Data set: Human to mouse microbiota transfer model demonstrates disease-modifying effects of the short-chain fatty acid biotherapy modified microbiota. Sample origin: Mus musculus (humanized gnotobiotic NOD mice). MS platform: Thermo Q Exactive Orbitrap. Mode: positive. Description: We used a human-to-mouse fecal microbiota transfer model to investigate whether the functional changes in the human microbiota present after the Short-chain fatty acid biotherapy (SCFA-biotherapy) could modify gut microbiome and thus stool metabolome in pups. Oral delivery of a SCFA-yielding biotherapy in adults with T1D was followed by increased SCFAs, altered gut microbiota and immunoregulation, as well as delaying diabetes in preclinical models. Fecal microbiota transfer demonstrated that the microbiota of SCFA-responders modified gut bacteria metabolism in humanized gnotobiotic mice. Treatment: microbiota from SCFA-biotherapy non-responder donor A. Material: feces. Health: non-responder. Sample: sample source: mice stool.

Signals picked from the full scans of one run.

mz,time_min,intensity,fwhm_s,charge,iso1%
276.1227,5.29,1.0e6,75,-,-
210.1130,5.30,3.6e6,53,-,-
377.1923,5.30,2.6e6,37,-,-
366.1548,5.30,2.5e6,33,-,-
208.0974,5.30,2.4e6,15,-,-
455.3529,5.30,2.3e6,51,-,-
246.1241,5.30,1.8e6,16,-,-
452.1907,5.30,1.3e6,6,-,-
408.3117,5.30,1.2e6,35,-,-
244.2017,5.30,1.2e6,17,-,-
344.1701,5.30,1.1e6,7,-,-
288.1233,5.30,1.1e6,21,-,-
287.1614,5.30,1.1e6,33,-,-
440.1934,5.30,1.0e6,7,-,-
387.1558,5.30,1.0e6,23,-,-
379.1875,5.30,1.0e6,5,-,-
295.0815,5.30,1.0e6,9,-,-
338.1219,5.32,4.1e6,66,1,21
624.4474,5.32,3.7e6,64,-,-
362.1236,5.32,2.9e6,64,-,-
316.1391,5.32,2.2e6,27,-,-
378.1552,5.32,1.7e6,25,-,-
378.1185,5.32,1.4e6,79,-,-
392.1712,5.32,1.3e6,21,-,-
418.1499,5.32,1.3e6,24,-,-
171.0656,5.32,1.3e6,60,-,-
316.1197,5.32,1.1e6,24,-,-
184.0610,5.33,5.0e6,13,1,14
423.3628,5.33,3.0e6,73,-,-
394.1501,5.33,2.3e6,20,-,-
348.1446,5.33,2.3e6,20,-,-
423.1791,5.33,2.0e6,13,-,-
458.3719,5.33,2.0e6,12,-,-
352.1766,5.33,1.9e6,17,-,-
273.1238,5.33,1.7e6,15,-,-
237.1240,5.33,1.6e6,19,-,-
304.1187,5.33,1.6e6,59,-,-
391.1868,5.33,1.4e6,67,-,-
237.0761,5.33,1.3e6,74,-,-
320.1631,5.33,1.3e6,33,-,-
